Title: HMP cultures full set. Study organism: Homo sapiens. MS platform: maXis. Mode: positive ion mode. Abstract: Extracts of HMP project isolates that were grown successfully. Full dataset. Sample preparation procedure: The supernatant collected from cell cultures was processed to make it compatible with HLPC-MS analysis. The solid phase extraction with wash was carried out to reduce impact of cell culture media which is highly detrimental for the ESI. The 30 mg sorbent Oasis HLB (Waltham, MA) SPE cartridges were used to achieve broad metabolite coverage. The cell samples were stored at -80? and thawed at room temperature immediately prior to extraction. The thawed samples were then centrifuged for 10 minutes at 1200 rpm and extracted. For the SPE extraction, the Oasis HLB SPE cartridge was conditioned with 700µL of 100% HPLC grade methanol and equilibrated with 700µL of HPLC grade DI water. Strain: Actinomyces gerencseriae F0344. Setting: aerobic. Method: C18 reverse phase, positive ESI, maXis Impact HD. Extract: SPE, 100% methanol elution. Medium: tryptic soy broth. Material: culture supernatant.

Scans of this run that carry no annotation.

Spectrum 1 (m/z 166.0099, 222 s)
120.0227:100 84.9152:31 124.0276:15 166.0103:15 109.9605:15 131.9626:15 127.9639:12 102.9169:12 162.9930:10 125.9203:9

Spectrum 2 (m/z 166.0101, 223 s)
120.0230:100 166.0096:34 84.9134:18 125.9296:13 121.0290:6 153.0162:6 143.9301:6 102.9172:5 132.9562:5

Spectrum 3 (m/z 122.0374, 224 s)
105.0175:100 122.0380:17 106.0193:11 79.0113:7

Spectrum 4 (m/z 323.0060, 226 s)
323.0076:100 251.0146:20 303.1334:10 163.9383:9 249.8520:9 196.9905:8 298.9637:8 301.9505:8 270.9802:8 284.9420:8

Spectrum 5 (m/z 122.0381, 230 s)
105.0183:100 122.0398:29 106.0210:13 103.0009:10 79.0127:9

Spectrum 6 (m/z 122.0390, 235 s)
105.0183:100 122.0384:15 79.0113:11 103.0043:6 106.0210:6 87.9806:4

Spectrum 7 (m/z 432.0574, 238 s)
119.0288:100 135.0140:27 128.9940:21 120.0328:20 84.9876:15 281.0208:14 239.7876:12 252.8224:12 107.0403:12 359.0145:11

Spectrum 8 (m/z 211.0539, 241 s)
211.0542:100 86.0523:18 154.0065:6 87.0520:4 192.9447:3 98.0057:3 167.0905:3 192.9229:3 177.0265:2 161.9342:2

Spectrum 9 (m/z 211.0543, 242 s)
211.0558:100 86.0526:10 98.0111:6 185.0861:4 154.0035:4 166.0368:3 114.0388:3 97.9886:3 138.0489:3 171.0361:2

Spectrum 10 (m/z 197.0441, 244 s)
197.0448:100 124.0540:13 169.0593:11 133.9166:8 137.0005:8 155.0105:8 186.9544:8 190.9066:6 154.0046:6 100.0213:6

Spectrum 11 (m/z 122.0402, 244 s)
105.0194:100 122.0405:15 79.0130:10

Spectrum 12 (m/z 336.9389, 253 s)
336.9348:100 330.9852:27 262.8655:19 251.8853:17 230.7793:16 235.9439:15 120.0263:14 282.8211:14 312.9730:14 192.9019:13

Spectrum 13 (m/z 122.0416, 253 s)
105.0203:100 122.0417:15 79.0152:12 103.0052:7 107.9759:5

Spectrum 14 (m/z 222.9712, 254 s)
222.9706:100 168.9610:55 74.9862:39 160.8856:39 198.8963:39 208.9211:39 159.9019:37 101.9023:33 147.0132:32 200.9593:32

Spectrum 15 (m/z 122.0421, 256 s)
105.0218:100 122.0415:45 106.0256:12 79.0142:8

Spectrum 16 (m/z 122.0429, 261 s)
105.0210:100 122.0416:18 106.0229:13 79.0148:12

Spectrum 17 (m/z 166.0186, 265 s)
120.0292:100 84.9186:38 166.0207:29 103.0088:16 125.9311:14 139.9862:12 149.0094:11 84.9039:10 107.0013:9 132.9389:9

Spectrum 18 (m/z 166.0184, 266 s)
120.0292:100 166.0195:37 84.9181:35 122.0334:11 159.8975:10 161.9443:10 103.0078:10 137.0096:10 147.0041:9 85.0596:9

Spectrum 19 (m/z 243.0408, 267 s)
243.0391:100 196.9332:16 231.8563:11 178.9280:9 199.9498:9 198.0543:8 123.0666:7 153.9881:7 214.9376:7 219.9317:7

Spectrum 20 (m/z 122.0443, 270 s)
105.0233:100 106.0259:16 122.0455:11

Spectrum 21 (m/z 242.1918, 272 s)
242.1900:100 214.9383:16 209.0019:11 226.9854:9 200.0251:9 217.8863:9 181.0219:8 124.0669:7 132.8988:4 218.9317:3

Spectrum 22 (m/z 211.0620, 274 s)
211.0627:100 114.0421:30 86.0558:15 183.0728:10 183.9457:8 86.0163:7 188.9728:7 150.9806:7 167.0843:7 139.0772:6

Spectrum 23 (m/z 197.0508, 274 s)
197.0499:100 154.0063:13 74.8921:12 189.2145:11 172.9844:10 139.0641:8 142.0824:8 145.8692:8 154.8773:8 115.9103:6

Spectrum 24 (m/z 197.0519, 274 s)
197.0508:100 98.0175:19 93.9811:9 137.9075:9 141.0821:8 169.0072:7 169.0507:7 131.9408:6 169.0694:6 74.8973:6

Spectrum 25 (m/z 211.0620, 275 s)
211.0621:100 86.0555:21 189.0091:7 98.0115:5 153.0070:5 87.0574:4 114.0377:4 140.0851:3 152.0624:3 143.9375:3

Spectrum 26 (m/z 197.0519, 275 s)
197.0516:100 176.9631:11 172.9994:10 165.0736:9 154.0113:9 75.9923:7 131.9314:7 137.0742:7 155.0137:7 180.0275:7

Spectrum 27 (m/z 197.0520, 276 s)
197.0535:100 74.8885:14 154.0137:12 113.0258:11 151.8802:11 161.8950:10 85.9235:9 115.9039:9 124.0490:9 153.0051:8

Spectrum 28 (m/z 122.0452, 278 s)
105.0235:100 122.0447:20 106.0278:10

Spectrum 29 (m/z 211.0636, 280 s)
211.0634:100 86.0560:16 98.0151:9 138.0706:8 154.0176:6 114.0438:4 99.9420:4 190.9876:4 181.0684:3 84.9182:3

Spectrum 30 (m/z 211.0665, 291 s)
211.0682:100 86.0584:25 154.0161:10 177.9395:7 138.0727:6 183.0783:6 111.0736:6 95.9571:6 98.0164:6 125.0156:6

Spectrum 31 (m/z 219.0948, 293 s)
219.0937:100 199.9608:11 170.9930:10 187.8177:9 195.9313:8 133.0485:8 145.0463:7 176.8815:7 97.9495:7 147.0597:7

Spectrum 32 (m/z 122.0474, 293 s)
105.0250:100 122.0477:24 79.0169:14 106.0283:7

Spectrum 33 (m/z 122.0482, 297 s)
105.0267:100 122.0486:27 103.0095:12

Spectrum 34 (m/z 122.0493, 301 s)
105.0278:100 122.0487:17 106.0298:11

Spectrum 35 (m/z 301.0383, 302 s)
301.0398:100 265.8284:12 91.0185:11 221.8856:10 172.8669:9 187.9982:9 202.0689:8 244.9428:8 213.9954:7 216.7601:7

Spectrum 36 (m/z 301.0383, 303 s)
301.0397:100 274.7907:13 226.9518:13 282.8156:13 279.9100:11 171.0501:11 256.0100:11 102.0124:10 187.0456:10 252.9852:10

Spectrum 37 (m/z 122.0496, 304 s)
105.0269:100 122.0516:20 79.0242:12 106.0284:7 112.8974:6 103.9039:5

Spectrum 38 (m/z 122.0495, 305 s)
105.0279:100 122.0467:24 106.0316:10 103.0115:5 105.0927:4

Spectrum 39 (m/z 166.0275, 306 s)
120.0344:100 84.9224:50 154.0312:14 120.9342:13 162.0107:12 103.0133:11 139.0346:5

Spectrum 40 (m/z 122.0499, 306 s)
105.0285:100 122.0500:16 106.0310:14 79.0283:5 79.0206:4

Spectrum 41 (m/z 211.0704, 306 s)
211.0728:100 86.0604:13 183.0869:9 98.0191:8 197.0195:7 150.9842:4 164.9935:4 127.0342:4 138.0771:4 154.0146:4

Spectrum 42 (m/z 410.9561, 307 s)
410.9569:100 169.9764:7 226.9727:6 150.9882:5 224.9636:5 328.8789:5 299.8004:4 150.8941:4 211.0677:3 230.0339:3

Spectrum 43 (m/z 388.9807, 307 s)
224.9657:100 222.9847:90 298.9624:54 208.9401:21 282.9323:20 166.9970:20 150.9667:17 91.0169:16 208.9021:12 301.0104:12

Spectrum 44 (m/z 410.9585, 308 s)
410.9593:100 274.9758:10 330.0666:9 246.8499:9 276.8179:9 264.8171:9 300.9623:8 281.0462:7 100.0453:7 89.0222:7

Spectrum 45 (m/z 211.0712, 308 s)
211.0708:100 98.0191:13 86.0586:9 140.9462:5 187.9918:5 123.0527:4 140.0841:4 153.0128:4 193.0108:4 166.0655:3

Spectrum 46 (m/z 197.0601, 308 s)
197.0623:100 180.0410:11 125.0129:9 124.0655:9 154.0213:8 157.7984:8 124.9767:8 115.9119:7 169.0509:7 190.9196:6

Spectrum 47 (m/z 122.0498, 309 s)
105.0290:100 122.0478:45 106.0372:16 104.9876:5 119.9175:5 120.1455:5 103.0093:4

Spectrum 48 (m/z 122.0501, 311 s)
105.0286:100 122.0485:22 106.0300:11 103.0132:6 106.9742:5 77.0081:4

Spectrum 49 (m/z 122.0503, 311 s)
105.0287:100 122.0523:24 106.0315:14 103.0111:7 106.9801:7

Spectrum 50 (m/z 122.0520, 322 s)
105.0303:100 122.0512:28 79.0216:11 106.0320:5

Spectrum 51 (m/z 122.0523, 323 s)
105.0304:100 106.0307:17 122.0518:16 79.0203:15

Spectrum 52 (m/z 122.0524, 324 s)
105.0303:100 106.0343:22 122.0517:15 103.0116:7 97.9748:5

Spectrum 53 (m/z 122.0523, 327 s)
105.0306:100 122.0510:29 79.0199:16 103.0120:6 97.9544:4

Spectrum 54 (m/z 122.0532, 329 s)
105.0308:100 122.0542:14 106.0341:10 79.0195:6

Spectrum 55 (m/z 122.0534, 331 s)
105.0304:100 122.0537:37 79.0209:12 106.0330:11 109.9787:4

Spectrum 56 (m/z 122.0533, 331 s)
105.0306:100 122.0533:27 106.0368:10

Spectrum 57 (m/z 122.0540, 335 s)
105.0317:100 122.0548:40 106.0343:12 81.9310:5

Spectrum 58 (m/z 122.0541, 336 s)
105.0322:100 122.0516:37 79.0231:14 106.0328:5 106.9896:4

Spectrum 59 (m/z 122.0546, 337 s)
105.0313:100 122.0578:26 106.0355:18 106.9733:10

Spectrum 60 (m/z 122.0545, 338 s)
105.0320:100 122.0544:23 106.0370:11

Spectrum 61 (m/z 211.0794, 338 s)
211.0795:100 86.0650:15 183.0959:9 97.0091:5 133.0461:4 135.0717:4 98.0269:4 166.9588:4 124.0369:3 114.0508:3

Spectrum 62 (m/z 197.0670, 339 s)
197.0663:100 169.0821:22 154.0291:10 144.9378:7 98.0254:6 156.8825:5 177.9610:5 115.9193:4 152.9695:3

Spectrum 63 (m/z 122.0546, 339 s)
105.0311:100 122.0527:14 106.0352:13 106.8879:4

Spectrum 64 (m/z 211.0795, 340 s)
211.0791:100 183.0960:11 86.0640:11 154.0216:9 138.0776:7 98.0249:7 100.9517:6 165.0905:6 184.0854:5 189.0248:5

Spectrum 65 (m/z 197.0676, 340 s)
197.0657:100 98.0253:21 154.0221:19 112.0014:16 124.0694:12 169.0818:9 152.9323:9 164.9480:9 93.0953:8 161.0792:8

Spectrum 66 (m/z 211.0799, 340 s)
211.0800:100 86.0627:15 183.0943:7 163.9429:6 92.9532:5 127.0440:5 181.0030:4 194.0358:4 167.0760:4 186.8695:4

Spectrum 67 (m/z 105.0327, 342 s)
105.0306:100 79.0240:10 77.0086:4 103.0178:3

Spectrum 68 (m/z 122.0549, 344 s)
105.0325:100 122.0570:20 106.0359:11 105.0896:7 103.0172:6

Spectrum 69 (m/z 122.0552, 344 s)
105.0331:100 122.0568:26 79.0260:11 106.0354:6 95.0049:5

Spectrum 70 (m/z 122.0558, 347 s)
105.0327:100 122.0532:13 79.0223:11 106.0371:10 78.0079:7 104.0184:5

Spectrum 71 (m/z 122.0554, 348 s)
105.0334:100 122.0556:10 106.0375:10 103.0152:5

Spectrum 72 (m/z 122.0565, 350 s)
105.0323:100 122.0545:22 79.0214:11 106.0368:5

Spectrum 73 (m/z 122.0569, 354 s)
105.0332:100 122.0571:45 106.0354:22 107.0243:6

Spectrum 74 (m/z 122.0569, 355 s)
105.0340:100 122.0609:15 106.0389:14 79.0259:11 105.0059:6

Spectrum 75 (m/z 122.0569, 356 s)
105.0343:100 122.0558:47 106.0387:17 90.9129:7 103.0266:5

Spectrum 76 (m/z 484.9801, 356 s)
484.9807:100 411.1031:4 372.9586:4 181.0285:3 233.0641:3 414.4139:3 224.9927:3 376.9731:3 421.8817:3 225.0189:3

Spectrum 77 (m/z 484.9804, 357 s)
484.9807:100 298.9790:4 298.0671:3 296.9449:3 324.8163:2 174.9413:2 254.8816:2 196.9541:2 368.9717:2 267.0392:2

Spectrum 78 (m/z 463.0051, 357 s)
224.9774:100 223.0029:93 298.9784:85 167.0043:54 296.9991:49 354.9751:45 223.9980:33 208.9512:32 206.9731:32 282.9497:29

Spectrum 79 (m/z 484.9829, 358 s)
484.9811:100 229.9646:5 261.0412:5 392.8166:5 288.8878:4 340.9504:4 211.0601:4 246.0923:4 268.0403:4 355.9567:4

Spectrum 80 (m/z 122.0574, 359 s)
105.0339:100 122.0582:30 106.0375:11 104.9663:5 79.0240:5

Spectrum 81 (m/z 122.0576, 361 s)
105.0347:100 106.0359:19 122.0576:14 103.0290:5 89.9712:4 77.0089:4

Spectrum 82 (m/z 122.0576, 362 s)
105.0345:100 122.0563:15 79.0225:12

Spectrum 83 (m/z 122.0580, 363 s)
105.0354:100 122.0582:34 106.0404:11 103.0260:7 79.0243:6

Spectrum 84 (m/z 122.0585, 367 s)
105.0355:100 122.0594:26 106.0395:14 104.8996:11 93.9349:7 104.9998:6 103.0205:5

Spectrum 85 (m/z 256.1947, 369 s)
256.1952:100 100.0424:10 197.9650:9 138.0516:8 88.0461:8 169.9357:8 233.9327:7 116.0696:6 232.8166:5

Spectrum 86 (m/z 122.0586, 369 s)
105.0355:100 122.0584:48 79.0283:10 106.0375:7 117.9212:5

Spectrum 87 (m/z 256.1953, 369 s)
256.1946:100 231.8515:13 117.0334:10 78.9883:9 88.0463:9 215.9617:9 243.7703:8 125.9421:8

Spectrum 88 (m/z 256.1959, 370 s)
256.1942:100 193.1057:12 210.8627:11 97.0690:10 189.9471:9 244.0994:9 228.8310:9 188.9535:7 197.0654:6 134.8976:5

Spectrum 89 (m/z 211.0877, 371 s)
211.0874:100 84.0178:11 183.0931:11 114.0592:9 80.9214:8 86.0662:7 122.0558:6 89.8761:5 154.1394:5 138.1781:4

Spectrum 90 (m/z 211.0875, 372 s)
211.0860:100 86.0675:36 98.0284:14 166.0403:11 154.0374:8 166.0751:8 194.0763:8 110.0217:7 136.8921:5 138.0875:5

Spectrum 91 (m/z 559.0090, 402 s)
559.0093:100 373.0100:3 354.9921:3 224.9880:2 301.9944:2 134.9607:2 300.9794:2 356.9943:2 226.9917:2 313.1325:2

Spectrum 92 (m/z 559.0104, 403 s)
559.0104:100 373.0155:9 225.9830:3 356.9876:3 223.0126:2 298.0099:2 86.0872:2 372.0218:2 371.0270:2 194.9310:2

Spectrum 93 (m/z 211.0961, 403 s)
211.0964:100 98.0310:13 152.9388:8 155.0493:8 183.1060:8 185.0928:6 192.0452:5 153.0366:5 86.0694:3

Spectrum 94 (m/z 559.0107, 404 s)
559.0081:100 286.9376:5 282.9637:4 357.9922:4 301.1554:3 208.9647:3 386.9388:3 455.1001:3 227.9952:3 190.0048:3

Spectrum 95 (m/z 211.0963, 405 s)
211.0966:100 138.0954:16 98.0311:10 154.0342:9 114.0507:9 140.0712:7 99.0306:6 139.0937:6 183.0955:6 86.0742:6

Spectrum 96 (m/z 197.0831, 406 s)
197.0825:100 133.9287:13 124.0790:11 97.9631:8 98.0310:6 126.0441:6 113.9108:5 141.1137:5 80.9221:4

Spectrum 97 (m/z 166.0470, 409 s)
120.0497:100 107.0176:12 149.0252:10 121.0518:8 103.0236:8 148.0408:8 84.9341:6 122.0279:6 150.0287:5

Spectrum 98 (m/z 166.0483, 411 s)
120.0504:100 166.0474:40 103.0288:11 119.0169:6 161.9697:5 93.0447:5 148.0371:5 121.0535:4

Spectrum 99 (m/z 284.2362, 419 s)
284.2387:100 88.0546:17 234.8411:11 261.8394:9 248.8442:9 152.0286:7 180.9671:7 218.8135:7 244.8068:7 280.8351:7

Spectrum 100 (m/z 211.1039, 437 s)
86.0732:100 154.0437:84 183.1160:74 138.0970:47 126.0485:41 136.0975:41 87.0732:38 98.0406:34 110.0399:34 154.9502:23

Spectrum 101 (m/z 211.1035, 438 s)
211.1037:100 138.0960:16 183.1116:15 114.0637:10 154.0427:10 82.0499:9 195.0345:7 86.0725:7 125.0362:5

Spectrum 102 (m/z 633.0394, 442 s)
633.0392:100 373.0338:8 371.0329:6 357.0071:6 356.0094:4 225.9948:3 206.9903:3 208.9894:3 225.0088:3 167.0197:2

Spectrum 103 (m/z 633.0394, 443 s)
633.0395:100 223.0233:5 184.8530:4 225.0208:3 208.9683:3 374.0444:3 573.0141:3 284.9587:3 373.0381:2 186.0195:2

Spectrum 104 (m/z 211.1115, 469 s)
211.1125:100 167.0462:15 81.0552:11 107.0628:9 103.0186:9 95.0389:8 86.0714:7 135.0916:7 137.0500:6

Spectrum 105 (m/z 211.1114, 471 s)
211.1103:100 183.1217:12 121.0792:11 86.0769:10 139.1043:9 138.1018:8 98.0394:8 136.0987:7 128.0099:7 123.0928:7

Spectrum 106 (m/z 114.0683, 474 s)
114.0700:100 92.9295:14 98.9874:13 96.0615:9

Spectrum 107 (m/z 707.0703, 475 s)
707.0710:100 373.0473:9 594.4777:5 357.0239:5 593.4680:4 299.0180:4 355.0164:4 429.0206:4 431.0210:3 372.0533:3

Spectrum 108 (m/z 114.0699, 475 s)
114.0687:100 98.9895:11 107.9868:10 92.9250:8 107.9403:5 108.0844:5 108.1153:4

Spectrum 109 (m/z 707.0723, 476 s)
707.0704:100 593.4661:5 373.0486:3 226.0064:3 355.0161:3 431.0285:3 167.0284:2 372.0488:2 358.9730:2 356.0317:2

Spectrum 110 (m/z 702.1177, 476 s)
225.0108:100 371.0540:57 284.9703:56 355.0195:47 223.0292:47 299.0168:39 429.0280:36 445.0582:32 373.0478:29 266.9591:24

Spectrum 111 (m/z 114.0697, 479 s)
114.0716:100 97.0458:13 74.9223:9 98.9853:6

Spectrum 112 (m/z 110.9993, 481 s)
96.9900:100 105.9938:65 87.9866:37 111.0018:18 78.9784:15 88.9833:11 106.9910:10

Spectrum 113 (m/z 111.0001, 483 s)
96.9906:100 105.9941:51 87.9870:41 106.9913:25 84.9760:9 95.9880:8 97.9792:8 98.8738:5 84.9212:4

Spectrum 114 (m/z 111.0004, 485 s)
96.9912:100 87.9856:99 105.9941:73 106.9954:38 108.9977:30 97.9868:13 108.0039:13 100.9911:12 99.9899:12 96.9247:11

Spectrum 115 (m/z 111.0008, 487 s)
96.9910:100 105.9950:42 87.9866:33 78.9808:23 110.9979:13 88.9858:12 107.9971:12 100.9851:10

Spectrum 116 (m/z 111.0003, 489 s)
87.9854:100 96.9916:71 105.9945:33 97.9887:19 106.9923:13 88.9875:11 111.0019:10

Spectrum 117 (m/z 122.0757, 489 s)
105.0501:100 106.0511:12 122.0777:9 105.0217:5

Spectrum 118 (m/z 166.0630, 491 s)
120.0598:100 166.0625:35 125.0609:18 149.0429:14 139.1026:12 124.0749:11 131.0288:10
